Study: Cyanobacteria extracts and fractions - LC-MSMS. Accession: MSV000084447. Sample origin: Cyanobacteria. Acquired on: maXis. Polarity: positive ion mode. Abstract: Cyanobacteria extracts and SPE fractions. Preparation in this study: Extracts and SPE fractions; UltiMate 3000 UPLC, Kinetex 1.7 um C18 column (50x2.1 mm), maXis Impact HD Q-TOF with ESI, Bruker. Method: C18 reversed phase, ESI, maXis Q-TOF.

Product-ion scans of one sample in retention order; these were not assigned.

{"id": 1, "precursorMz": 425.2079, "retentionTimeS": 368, "mz_array": [141.082, 207.044, 253.052, 281.122, 282.126, 309.121, 310.118, 318.196, 319.208, 327.132, 336.211, 354.225, 365.185, 366.186, 367.187, 369.139, 383.202, 425.208], "intensity_array": [0.025, 0.067, 0.024, 0.316, 0.026, 0.060, 0.036, 0.061, 0.028, 0.058, 0.101, 0.026, 0.411, 0.117, 0.031, 0.023, 0.028, 1.000]}

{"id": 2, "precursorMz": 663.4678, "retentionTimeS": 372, "mz_array": [194.096, 220.115, 221.065, 221.119, 236.106, 266.125, 334.231, 350.223, 366.208, 392.814, 494.689, 631.380, 663.465], "intensity_array": [0.050, 0.051, 0.017, 0.026, 0.015, 0.015, 0.027, 0.020, 0.019, 0.015, 0.016, 0.016, 1.000]}

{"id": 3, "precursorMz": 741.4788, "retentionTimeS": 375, "mz_array": [134.974, 149.022, 171.127, 275.196, 280.249, 299.055, 355.058, 359.021, 360.009, 425.196, 467.152, 556.935, 741.477], "intensity_array": [0.051, 0.051, 0.040, 0.043, 0.045, 0.043, 0.045, 0.058, 0.040, 0.062, 0.044, 0.046, 1.000]}

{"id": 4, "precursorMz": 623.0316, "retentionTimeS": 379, "mz_array": [154.098, 171.126, 269.921, 289.928, 331.943, 351.951, 353.946, 393.964, 413.970, 415.966, 455.983, 457.978, 475.990, 477.986, 540.004, 541.008, 558.015, 623.032], "intensity_array": [0.070, 0.072, 0.055, 0.057, 0.106, 0.076, 0.040, 0.179, 0.143, 0.115, 0.148, 0.075, 0.193, 0.339, 0.879, 0.099, 0.281, 1.000]}

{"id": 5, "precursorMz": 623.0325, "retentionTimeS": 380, "mz_array": [269.923, 287.933, 289.930, 290.913, 331.943, 351.949, 393.963, 395.958, 413.969, 415.967, 455.982, 457.976, 475.990, 477.985, 540.004, 541.008, 558.015, 623.032], "intensity_array": [0.056, 0.046, 0.077, 0.047, 0.114, 0.062, 0.217, 0.045, 0.117, 0.120, 0.185, 0.058, 0.197, 0.374, 0.884, 0.098, 0.305, 1.000]}

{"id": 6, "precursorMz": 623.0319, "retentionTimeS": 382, "mz_array": [269.920, 289.930, 291.926, 331.944, 351.949, 393.961, 395.957, 413.970, 415.966, 455.982, 457.980, 475.989, 477.985, 540.004, 541.007, 558.015, 623.031], "intensity_array": [0.036, 0.061, 0.043, 0.072, 0.060, 0.167, 0.043, 0.094, 0.117, 0.138, 0.050, 0.164, 0.283, 0.757, 0.087, 0.241, 1.000]}

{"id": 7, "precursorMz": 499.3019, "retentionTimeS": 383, "mz_array": [91.021, 192.976, 388.773, 496.802, 497.276, 499.303], "intensity_array": [0.077, 0.026, 0.026, 0.026, 0.085, 1.000]}

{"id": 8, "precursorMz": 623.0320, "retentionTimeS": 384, "mz_array": [289.929, 331.943, 351.952, 353.945, 373.955, 393.963, 395.959, 413.969, 415.965, 455.983, 457.979, 475.989, 477.986, 540.004, 541.007, 558.015, 623.031], "intensity_array": [0.052, 0.110, 0.071, 0.049, 0.045, 0.193, 0.041, 0.127, 0.117, 0.161, 0.061, 0.197, 0.339, 0.933, 0.101, 0.279, 1.000]}

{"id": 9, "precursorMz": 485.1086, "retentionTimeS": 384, "mz_array": [90.942, 130.974, 225.023, 290.921, 301.045, 485.108], "intensity_array": [0.008, 0.006, 0.006, 0.007, 0.009, 1.000]}

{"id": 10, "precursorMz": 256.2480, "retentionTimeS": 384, "mz_array": [88.042, 102.060, 130.100, 158.126, 176.914, 212.219, 256.247], "intensity_array": [0.052, 0.120, 0.035, 0.022, 0.022, 0.037, 1.000]}

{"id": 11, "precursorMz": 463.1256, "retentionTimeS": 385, "mz_array": [149.019, 167.032, 207.013, 223.045, 224.046, 225.025, 226.025, 227.021, 266.984, 281.038, 282.038, 283.025, 284.996, 285.997, 299.049, 300.049, 301.047, 355.061], "intensity_array": [0.071, 0.080, 0.220, 0.604, 0.142, 0.865, 0.216, 0.093, 0.057, 0.360, 0.106, 0.081, 0.151, 0.045, 1.000, 0.306, 0.150, 0.118]}

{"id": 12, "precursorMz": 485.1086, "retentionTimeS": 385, "mz_array": [223.046, 225.026, 227.022, 251.027, 261.027, 283.037, 299.047, 301.050, 485.108], "intensity_array": [0.008, 0.009, 0.015, 0.016, 0.005, 0.007, 0.005, 0.009, 1.000]}

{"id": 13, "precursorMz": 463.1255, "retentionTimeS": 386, "mz_array": [149.020, 167.032, 207.013, 208.013, 223.045, 224.046, 225.025, 226.026, 227.021, 266.985, 281.037, 282.038, 283.021, 284.996, 299.049, 300.049, 301.047, 355.060], "intensity_array": [0.070, 0.074, 0.235, 0.054, 0.568, 0.123, 0.953, 0.203, 0.095, 0.067, 0.360, 0.103, 0.099, 0.151, 1.000, 0.317, 0.144, 0.096]}

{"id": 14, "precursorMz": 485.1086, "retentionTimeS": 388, "mz_array": [154.097, 224.919, 227.020, 256.257, 330.226, 485.111], "intensity_array": [0.047, 0.048, 0.038, 0.068, 0.048, 1.000]}

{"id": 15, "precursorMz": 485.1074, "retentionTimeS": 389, "mz_array": [154.102, 155.083, 306.077, 317.960, 419.339, 433.333, 485.108], "intensity_array": [0.049, 0.047, 0.045, 0.044, 0.038, 0.038, 1.000]}

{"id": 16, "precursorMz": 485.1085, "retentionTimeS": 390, "mz_array": [104.076, 179.007, 438.182, 485.109], "intensity_array": [0.046, 0.039, 0.041, 1.000]}

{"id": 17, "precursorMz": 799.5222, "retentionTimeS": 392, "mz_array": [125.074, 149.075, 154.097, 155.076, 157.104, 161.112, 171.127, 314.260, 483.342, 488.354, 751.481, 796.598, 797.181, 799.522], "intensity_array": [0.012, 0.011, 0.012, 0.013, 0.013, 0.010, 0.031, 0.018, 0.013, 0.012, 0.011, 0.011, 0.013, 1.000]}

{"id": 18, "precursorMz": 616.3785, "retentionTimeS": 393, "mz_array": [91.020, 133.075, 142.095, 157.108, 280.244, 281.230, 300.244, 357.062, 393.960, 413.971, 455.980, 475.991, 477.985, 540.004, 558.017, 613.873, 614.480, 616.376], "intensity_array": [0.028, 0.025, 0.023, 0.022, 0.025, 0.026, 0.025, 0.022, 0.026, 0.034, 0.050, 0.032, 0.063, 0.166, 0.069, 0.023, 0.031, 1.000]}

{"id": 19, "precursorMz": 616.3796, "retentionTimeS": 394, "mz_array": [82.907, 133.058, 171.128, 290.197, 298.254, 299.247, 393.960, 415.967, 475.989, 497.149, 540.004, 558.012, 616.374], "intensity_array": [0.158, 0.171, 0.146, 0.222, 0.177, 0.151, 0.226, 0.166, 0.217, 0.122, 0.812, 0.206, 1.000]}

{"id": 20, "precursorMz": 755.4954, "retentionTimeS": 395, "mz_array": [81.034, 111.049, 143.093, 157.111, 280.250, 367.181, 368.188, 369.189, 373.204, 412.888, 425.143, 733.798, 755.496], "intensity_array": [0.030, 0.019, 0.033, 0.023, 0.022, 0.092, 0.027, 0.024, 0.034, 0.019, 0.038, 0.021, 1.000]}

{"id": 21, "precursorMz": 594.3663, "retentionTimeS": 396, "mz_array": [133.072, 139.048, 154.106, 158.939, 262.910, 278.191, 279.190, 280.251, 294.227, 296.244, 523.964, 534.886, 591.359, 591.429, 592.365, 592.456, 592.710, 594.366], "intensity_array": [0.051, 0.049, 0.054, 0.048, 0.147, 0.045, 0.056, 0.048, 0.061, 0.037, 0.039, 0.037, 0.041, 0.107, 0.049, 0.053, 0.044, 1.000]}

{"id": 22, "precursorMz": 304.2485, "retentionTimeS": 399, "mz_array": [135.089, 139.055, 161.092, 169.096, 170.100, 178.100, 179.107, 184.042, 187.104, 188.035, 188.113, 190.109, 197.119, 202.053, 256.104, 301.741, 302.294, 304.248], "intensity_array": [0.091, 0.139, 0.124, 0.074, 0.358, 0.089, 1.000, 0.096, 0.075, 0.131, 0.818, 0.064, 0.163, 0.129, 0.176, 0.118, 0.111, 0.377]}

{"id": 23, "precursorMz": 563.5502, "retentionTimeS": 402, "mz_array": [95.053, 97.068, 111.050, 111.085, 128.082, 135.089, 139.086, 142.102, 149.110, 163.125, 184.149, 199.167, 212.183, 247.227, 265.238, 282.264, 283.269, 561.135], "intensity_array": [0.086, 0.124, 0.081, 0.066, 0.063, 0.124, 0.081, 0.069, 0.080, 0.064, 0.069, 0.099, 0.081, 0.312, 0.244, 1.000, 0.116, 0.149]}

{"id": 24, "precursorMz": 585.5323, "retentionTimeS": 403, "mz_array": [304.248, 305.251], "intensity_array": [1.000, 0.239]}

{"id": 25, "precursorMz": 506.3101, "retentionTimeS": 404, "mz_array": [222.130, 226.099, 238.889, 318.225, 338.228, 466.162, 503.302, 503.349, 504.374, 506.311], "intensity_array": [0.100, 0.022, 0.019, 0.042, 0.021, 0.019, 0.018, 0.021, 0.029, 1.000]}

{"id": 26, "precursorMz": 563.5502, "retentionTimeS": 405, "mz_array": [85.067, 95.053, 97.032, 100.044, 111.049, 111.086, 121.073, 128.077, 135.090, 142.093, 163.127, 170.130, 247.226, 248.230, 265.237, 282.266, 283.270, 292.248], "intensity_array": [0.061, 0.054, 0.064, 0.058, 0.097, 0.096, 0.117, 0.062, 0.107, 0.069, 0.055, 0.062, 0.224, 0.068, 0.380, 1.000, 0.219, 0.111]}

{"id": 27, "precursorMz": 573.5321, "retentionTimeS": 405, "mz_array": [158.939, 291.179, 292.246, 293.247, 301.742, 304.250, 305.253, 306.261], "intensity_array": [0.037, 0.022, 0.184, 0.034, 0.022, 1.000, 0.198, 0.023]}

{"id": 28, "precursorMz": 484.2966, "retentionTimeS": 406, "mz_array": [481.297, 484.297], "intensity_array": [0.109, 1.000]}

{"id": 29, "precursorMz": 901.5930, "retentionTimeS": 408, "mz_array": [154.098, 226.934, 394.324, 644.010, 840.512, 901.591], "intensity_array": [0.020, 0.026, 0.016, 0.016, 0.014, 1.000]}

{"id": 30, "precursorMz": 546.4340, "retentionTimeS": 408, "mz_array": [104.077, 132.074, 546.435], "intensity_array": [0.355, 0.111, 1.000]}
